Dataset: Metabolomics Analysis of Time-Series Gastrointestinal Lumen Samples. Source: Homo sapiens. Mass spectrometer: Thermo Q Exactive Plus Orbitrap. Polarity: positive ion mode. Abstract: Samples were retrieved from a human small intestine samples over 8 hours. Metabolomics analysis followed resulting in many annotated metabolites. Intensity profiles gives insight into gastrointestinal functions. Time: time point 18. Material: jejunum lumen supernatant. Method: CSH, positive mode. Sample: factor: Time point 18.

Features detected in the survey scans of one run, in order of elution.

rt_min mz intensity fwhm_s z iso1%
3.97 141.0009 4.8e6 17 - -
4.03 149.0239 1.3e6 7 - -
4.03 939.5999 1.2e6 3 1 64
4.03 955.5740 1.0e6 3 1 58
4.03 934.6444 7.1e5 3 1 68
4.09 388.3586 1.1e6 3 1 36
4.22 149.0239 1.2e6 2 - -
4.26 214.1479 6.6e5 15 - -
4.30 149.0239 1.3e6 5 - -
4.31 214.1025 1.1e6 145 1 11
4.31 214.1000 9.0e5 120 1 14
4.33 678.5095 1.2e6 3 1 38
4.34 457.3905 8.4e5 3 1 41
4.34 479.3726 2.5e7 4 1 31
4.34 474.4172 1.3e7 3 1 30
4.34 935.7563 6.7e6 4 1 61
4.34 502.4485 6.5e6 3 1 31
4.34 141.0009 5.3e6 34 - -
4.34 257.2121 4.3e6 3 1 17
4.34 439.3797 3.6e6 3 1 26
4.34 558.5116 1.9e6 3 1 39
4.34 547.3603 1.6e6 4 1 32
4.34 495.3465 1.4e6 5 1 29
4.34 544.4959 1.2e6 3 1 32
4.36 139.1235 6.5e5 34 - -
4.40 429.2417 7.2e5 29 - -
4.45 226.9523 1.4e6 109 - -
4.55 730.5410 8.8e5 4 1 42
4.59 149.0239 1.4e6 6 - -
4.62 756.5569 1.9e6 5 1 47
4.65 780.5571 4.7e6 4 1 51
4.65 806.5730 8.3e5 6 1 50
4.65 214.1462 6.7e5 4 1 12
4.69 149.0239 1.1e6 3 - -
4.74 149.0239 1.2e6 4 - -
4.75 782.5726 2.1e6 5 1 48
4.78 512.5056 6.6e5 14 - -
4.79 149.0239 1.2e6 2 - -
4.81 756.5570 8.8e6 4 1 46
4.81 778.5387 7.8e5 4 1 48
4.82 744.5570 8.1e5 5 1 50
4.88 828.5551 2.9e6 3 1 53
4.90 806.5731 2.9e7 4 1 52
4.91 782.5727 3.0e6 5 1 45
4.91 376.3969 1.5e6 4 1 31
4.92 149.0239 1.8e6 7 1 10
4.92 706.5410 1.5e7 4 1 46
4.92 728.5231 8.5e5 4 1 39
4.93 369.3529 4.8e6 3 1 29
4.93 832.5887 1.4e6 3 1 46
4.99 214.1491 6.6e5 15 1 8
4.99 734.5631 9.3e5 6 1 25
5.02 732.5566 8.7e6 6 1 46
5.02 754.5385 1.2e6 5 1 40
5.04 805.0563 6.6e5 4 1 20
5.05 782.5726 5.3e7 4 1 49
5.05 804.5545 8.4e6 4 1 49
5.05 872.5427 2.1e6 4 1 44
5.10 830.5700 6.8e5 6 1 57
5.12 808.5893 5.0e6 6 1 57
5.12 720.5564 1.1e6 3 1 41
5.13 758.5724 1.9e8 4 1 47
5.13 717.5932 1.2e8 4 1 45
5.13 739.5752 1.7e7 5 1 44
5.13 780.5542 1.5e7 4 1 45
5.13 848.5422 2.5e6 5 1 48
5.13 189.6395 2.0e6 4 - -
5.13 1497.1400 1.5e6 4 1 111
5.13 189.6450 1.2e6 4 - -
5.13 1538.1195 1.2e6 3 1 79
5.13 179.3949 1.2e6 4 - -
5.13 740.0762 1.1e6 4 - -
5.13 184.0741 1.1e6 4 - -
5.13 781.0556 1.1e6 3 1 18
5.13 1475.1574 1.0e6 3 1 81
5.13 189.8902 9.0e5 3 - -
5.13 1118.3570 8.9e5 3 2 147
5.13 1456.1603 8.9e5 4 1 90
5.13 1516.1366 8.1e5 2 1 95
5.13 179.3999 7.4e5 4 - -
5.13 1138.8482 6.8e5 3 2 139
5.14 141.0009 5.3e6 50 1 8
5.14 760.0645 1.7e6 4 1 55
5.14 214.1021 1.1e6 127 - -
5.17 536.1674 2.1e6 4 1 56
5.17 807.5641 1.9e6 6 - -
5.22 720.5566 1.1e6 5 - -
5.25 149.0239 1.4e6 8 - -
5.30 784.5885 1.8e7 4 1 48
5.30 806.5705 2.3e6 4 1 59
5.30 746.5725 1.6e6 5 1 42
5.30 874.5588 7.7e5 4 1 48
5.31 214.1482 6.7e5 4 1 14
5.32 569.3836 1.9e6 4 1 40
5.32 547.4016 1.9e6 4 1 35
5.32 592.4600 1.3e6 4 1 36
5.36 429.2418 6.9e5 19 - -
5.37 810.6043 1.3e6 5 1 60
5.37 772.5883 8.5e5 10 - -
5.42 226.9523 1.4e6 19 - -
5.43 414.2712 1.6e6 20 - -
5.45 413.2678 5.5e6 20 - -
5.46 149.0239 1.5e6 6 - -
5.53 834.6046 9.9e5 5 1 51
5.53 540.5373 8.9e5 9 1 38
5.53 756.5545 8.3e5 4 1 53
5.54 436.3437 7.0e6 50 1 30
5.54 149.0239 1.7e6 2 1 10
5.54 795.5156 1.1e6 6 1 41
5.54 464.3753 6.8e5 25 - -
5.54 734.5723 1.5e7 4 1 44
5.54 796.6095 1.7e6 3 1 49
5.54 479.3943 1.2e6 51 - -
5.55 579.5369 2.1e7 5 1 40
5.55 773.5333 3.5e6 5 1 46
5.56 768.5779 1.8e7 4 1 46
5.56 751.5515 5.0e6 4 1 44
5.56 280.2646 6.5e5 47 1 22
5.57 149.0239 1.9e6 9 - -
5.57 492.4422 1.6e6 4 1 39
5.57 1222.8521 1.0e6 3 1 84
5.58 1194.8234 1.8e6 4 1 87
5.61 760.5882 1.3e8 5 1 47
5.61 782.5700 1.6e7 4 1 46
5.61 190.1435 1.4e6 5 2 13
5.61 190.1490 8.9e5 4 - -
5.61 798.5441 8.2e5 4 1 34
5.62 850.5582 3.1e6 4 1 42
5.62 783.0718 1.7e6 4 1 25
5.62 1542.1488 6.9e5 3 1 117
5.67 810.6042 4.2e6 4 1 50
5.68 214.0322 7.1e5 37 - -
5.74 141.0009 5.1e6 12 - -
5.77 786.6042 8.7e6 10 1 50
5.77 808.5862 1.0e6 10 1 54
5.81 610.1866 9.1e5 4 1 58
5.87 587.3402 1.3e6 4 1 43
5.93 149.0239 1.5e6 14 - -
5.94 537.3968 1.5e6 4 1 38
5.95 413.2677 5.4e6 22 1 28
5.95 812.6200 2.3e6 4 1 51
5.95 721.5632 1.9e6 4 1 48
5.95 774.6040 9.7e5 5 1 38
5.95 429.2417 8.8e5 20 1 27
5.95 560.4731 7.1e5 4 1 38
5.95 532.4415 6.9e5 4 1 32
5.98 131.1629 6.8e5 9 - -
5.99 141.0009 5.6e6 10 - -
5.99 214.0354 6.9e5 8 - -
6.05 535.5295 1.4e6 4 - -
6.05 327.0792 1.3e6 4 - -
6.05 607.3933 6.6e5 4 1 59
6.07 663.4563 1.5e8 4 1 46
6.07 764.5767 8.7e7 5 1 52
6.07 750.5611 8.6e7 5 1 54
6.07 680.4826 7.9e7 4 1 45
6.07 708.5141 5.9e7 5 1 49
6.07 552.5369 1.0e7 4 1 37
6.07 1342.9318 8.9e6 3 1 101
6.07 736.5453 8.5e6 5 1 55
6.07 1370.9629 5.5e6 3 1 99
6.07 778.5926 4.6e6 4 1 62
6.07 534.5262 3.2e6 4 - -
6.07 165.8609 1.5e6 4 - -
6.07 1413.0105 1.3e6 3 1 102
6.07 165.8654 9.9e5 4 2 13
6.07 191.1406 9.5e5 4 2 14
6.07 170.1174 8.8e5 4 - -
6.07 187.6367 8.5e5 5 2 11
6.07 753.4254 7.1e5 5 1 47
6.07 166.1117 7.0e5 4 - -
6.07 685.4379 1.2e7 7 1 46
6.07 141.0008 5.9e6 4 1 7
6.07 1347.8866 5.4e6 5 1 77
6.07 707.4939 3.5e6 6 - -
6.07 694.4979 1.8e6 4 1 40
6.07 1236.9678 1.7e6 5 1 76
6.07 721.5095 1.6e6 6 - -
6.07 214.1026 1.1e6 41 - -
6.07 722.5304 1.0e6 5 1 42
6.07 706.4981 8.1e5 4 - -
6.07 1214.9870 7.7e5 3 1 63
6.07 214.1477 7.7e5 27 - -
6.10 687.4451 1.3e6 7 1 25
6.10 574.5191 2.4e6 7 1 40
6.11 701.4123 1.3e6 9 - -
6.18 149.0239 1.4e6 5 - -
6.19 762.6037 8.4e5 6 1 52
6.29 788.6196 2.3e6 6 1 49
6.29 214.1502 6.7e5 5 - -
6.35 139.1235 7.0e5 11 - -
6.36 149.0239 1.6e6 9 - -
6.36 214.0322 7.5e5 26 - -
6.38 720.5565 6.3e6 5 1 45
6.38 742.5385 1.2e6 5 1 41
6.39 436.3438 5.4e6 342 1 30
6.39 764.5207 8.3e5 5 1 50
6.39 684.2057 7.9e5 4 1 68
6.41 149.0239 1.6e6 5 - -
6.43 139.1235 7.5e5 13 - -
6.50 131.1631 6.8e5 2 - -
6.56 158.0277 1.5e7 12 - -
6.56 214.0334 7.4e5 31 1 13
6.62 214.1026 8.9e5 15 - -
6.65 149.0239 1.6e6 17 - -
6.65 565.5692 7.3e5 5 1 37
6.77 149.0239 1.5e6 5 - -
6.77 429.2418 8.9e5 45 - -
6.77 139.1235 7.4e5 12 - -
6.85 214.1009 1.0e6 21 - -
6.86 214.1496 7.1e5 11 - -
6.87 569.4355 3.7e6 7 - -
6.90 618.5847 1.8e6 5 1 40
6.90 548.5060 4.0e7 4 1 40
6.90 553.4614 6.2e6 6 1 38
6.90 475.4165 3.1e6 4 1 34
6.90 570.4390 1.5e6 7 1 26
6.90 531.4794 8.5e5 4 1 41
6.91 576.5376 1.3e7 5 1 39
6.91 632.6004 2.2e6 5 1 48
6.91 149.0239 1.9e6 6 - -
6.91 419.3536 1.2e6 4 1 28
6.91 604.5690 7.9e5 5 1 37
6.91 139.1235 7.6e5 29 - -
6.97 131.1635 6.8e5 4 - -
7.09 214.1025 9.9e5 21 - -
7.13 149.0239 1.6e6 6 - -
7.14 214.0336 7.3e5 6 - -
7.17 149.0239 1.4e6 2 - -
7.22 214.0343 7.5e5 5 - -
7.23 158.0277 1.7e7 41 - -
7.25 214.0810 1.3e6 107 - -
7.26 149.0239 1.6e6 5 - -
7.35 141.0010 5.5e6 84 - -
7.37 149.0239 1.5e6 4 - -
7.38 214.1021 1.1e6 33 1 10
7.42 149.0239 1.6e6 4 - -
7.44 131.1634 8.4e5 4 - -
7.45 149.0239 1.8e6 4 - -
7.47 214.0340 6.8e5 2 - -
7.52 214.0858 2.0e6 4 - -
7.52 214.1479 7.6e5 12 1 12
7.54 149.0239 1.6e6 2 - -
7.62 158.0277 1.6e7 19 - -
7.62 141.0010 5.3e6 8 - -
7.62 139.1235 7.1e5 22 - -
7.63 214.0340 7.2e5 5 1 13
7.67 214.1460 6.6e5 2 - -
7.75 647.4617 2.2e6 5 1 49
7.76 139.1235 7.2e5 12 - -
7.77 214.0858 1.7e6 4 - -
7.77 214.1478 7.3e5 6 - -
7.82 141.0010 5.4e6 15 - -
7.84 158.0277 1.7e7 54 - -
7.84 619.5086 1.6e6 6 - -
7.84 369.3530 1.1e6 6 1 35
7.87 620.5120 7.6e5 6 - -
7.98 141.0010 5.3e6 8 - -
7.98 214.1486 7.4e5 14 - -
7.98 139.1235 7.3e5 14 - -
8.00 131.1629 9.2e5 19 - -
8.08 149.0239 2.0e6 9 - -
8.09 214.1025 1.1e6 62 1 11
8.13 139.1235 7.2e5 7 - -
8.16 214.0858 2.2e6 5 - -
8.23 141.0010 5.4e6 17 - -
8.28 149.0239 1.8e6 7 - -
8.29 214.0332 7.5e5 30 - -
8.39 131.1633 9.5e5 2 - -
8.39 139.1235 7.8e5 34 - -
8.48 214.1024 1.1e6 14 1 10
8.52 149.0239 1.7e6 8 - -
8.58 149.0239 1.8e6 5 - -
8.63 149.0239 1.7e6 4 - -
8.70 214.1500 6.8e5 7 - -
8.71 149.0239 1.8e6 3 - -
8.72 214.0351 7.0e5 7 - -
8.77 149.0239 1.9e6 10 - -
8.77 214.0810 1.1e6 16 - -
8.80 141.0010 5.8e6 47 1 6
8.80 214.1470 7.5e5 12 - -
8.93 214.1475 7.4e5 17 - -
8.93 149.0239 1.9e6 6 - -
8.95 214.1024 1.1e6 26 - -
8.99 158.0277 1.7e7 43 - -
9.04 214.1023 1.0e6 6 1 11
9.08 149.0239 1.9e6 6 - -
9.14 214.0858 1.9e6 2 - -
9.14 214.1006 1.0e6 24 - -
9.15 214.0320 7.6e5 15 1 11
9.17 149.0239 1.8e6 4 - -
9.19 139.1235 8.0e5 25 - -
9.23 149.0239 1.8e6 2 - -
9.25 149.0239 1.8e6 2 - -
9.26 214.0354 7.0e5 8 - -
9.30 149.0239 1.9e6 8 - -
9.32 214.0313 7.1e5 3 - -
9.33 214.1025 1.1e6 25 - -
9.36 159.0116 1.5e6 221 - -
9.36 131.1634 9.2e5 3 - -
9.43 139.1235 8.0e5 14 - -
9.44 141.0010 5.5e6 24 - -
9.46 149.0240 2.1e6 8 - -
9.56 158.0277 1.7e7 23 - -
9.56 214.1024 1.2e6 5 - -
9.56 214.0328 7.6e5 6 - -
9.58 776.6821 2.5e6 5 1 48
9.58 771.7267 1.9e6 4 1 51
9.58 792.6561 7.0e5 5 1 51
9.61 214.0304 6.7e5 10 - -
9.65 149.0239 2.1e6 11 - -
9.67 214.1020 1.0e6 10 - -
9.72 149.0239 2.2e6 2 - -
9.78 214.0349 7.3e5 7 - -
9.81 149.0239 2.0e6 3 - -
9.81 214.1008 1.1e6 21 - -
9.84 214.0317 7.3e5 6 1 9
9.88 803.5468 7.7e5 59 - -
9.90 149.0239 2.0e6 13 - -
9.91 158.0276 1.7e7 10 - -
9.96 214.1476 8.0e5 57 - -
9.99 131.1628 1.1e6 4 - -
10.00 214.0314 7.3e5 5 - -
10.05 149.0239 2.0e6 2 - -
10.08 149.0239 2.3e6 10 - -
10.09 131.1629 1.0e6 14 - -
10.10 158.0276 1.7e7 11 - -
10.10 214.0315 7.1e5 3 - -
10.20 139.1235 7.8e5 26 - -
10.24 149.0239 2.3e6 6 - -
10.25 214.0312 7.0e5 3 - -
10.32 131.1629 1.2e6 6 - -
10.34 139.1235 7.6e5 7 - -
10.38 413.2678 9.9e6 251 1 26
10.38 149.0239 2.5e6 5 - -
10.38 429.2418 1.4e6 249 - -
10.40 214.0339 7.9e5 21 - -
10.42 158.0277 1.7e7 33 - -
10.46 214.1463 7.3e5 13 - -
10.58 149.0239 2.3e6 12 - -
10.61 793.6139 6.7e5 6 - -
10.62 777.6401 2.4e6 6 1 56
10.67 214.0344 7.6e5 6 - -
10.69 214.1026 1.2e6 60 - -
10.70 158.0276 1.6e7 4 - -
10.71 772.6849 1.1e6 6 1 57
10.71 139.1235 8.4e5 31 - -
10.84 149.0239 2.4e6 21 - -
10.84 320.2574 6.6e5 244 - -
10.86 131.1629 1.1e6 7 - -
10.95 131.1633 1.1e6 3 - -
10.95 214.1478 7.9e5 21 1 10
11.00 141.0010 5.9e6 92 - -
11.02 214.0327 7.7e5 12 - -
11.09 214.1026 1.3e6 30 - -
11.10 214.1480 8.1e5 16 - -
11.12 874.7922 8.0e6 6 1 58
11.12 939.9155 2.7e6 5 1 62
11.12 149.0239 2.4e6 6 - -
11.12 953.9316 2.0e6 5 1 66
11.12 890.7661 1.3e6 6 1 59
11.12 139.1235 8.6e5 8 - -
11.13 869.8369 9.9e6 5 1 60
11.13 897.8685 2.5e6 5 1 64
11.19 149.0239 2.5e6 10 - -
11.22 131.1629 1.2e6 20 - -
11.27 857.7611 6.7e5 4 1 57
11.30 125.1078 6.6e5 82 - -
11.31 214.0336 7.6e5 1 - -
11.31 139.1235 7.7e5 8 - -
11.33 214.1459 7.3e5 12 - -
11.37 139.1235 8.3e5 15 - -
11.37 429.2418 1.1e6 35 1 29
11.40 430.9154 1.3e6 259 - -
11.43 214.0323 8.2e5 21 - -
11.47 214.1506 6.7e5 6 - -
11.48 149.0239 2.7e6 11 - -
11.48 727.6394 1.6e6 5 1 49
11.48 367.3374 1.4e6 4 1 30
11.48 722.6839 7.9e5 4 1 68
11.52 149.0239 2.7e6 11 - -
11.52 362.9277 1.2e6 275 - -
11.54 226.9523 2.8e6 323 - -
11.54 131.1629 1.2e6 16 - -
11.54 472.9039 7.3e5 229 - -
11.55 540.8916 6.7e5 219 - -
11.65 139.1235 8.6e5 11 - -
11.70 131.1634 1.1e6 2 1 5
11.70 214.1478 8.3e5 18 - -
11.71 214.0309 7.3e5 4 - -
11.76 149.0239 3.0e6 5 - -
11.77 435.3234 8.0e5 117 - -
11.77 216.9235 7.4e5 324 - -
11.77 130.1596 1.3e7 372 - -
11.81 141.0010 6.0e6 48 - -
11.83 141.0009 6.0e6 3 - -
11.84 149.0239 6.8e6 5 1 10
11.84 447.3484 6.7e5 12 - -
11.85 369.3530 4.1e8 4 1 29
11.85 724.6996 1.9e8 4 1 53
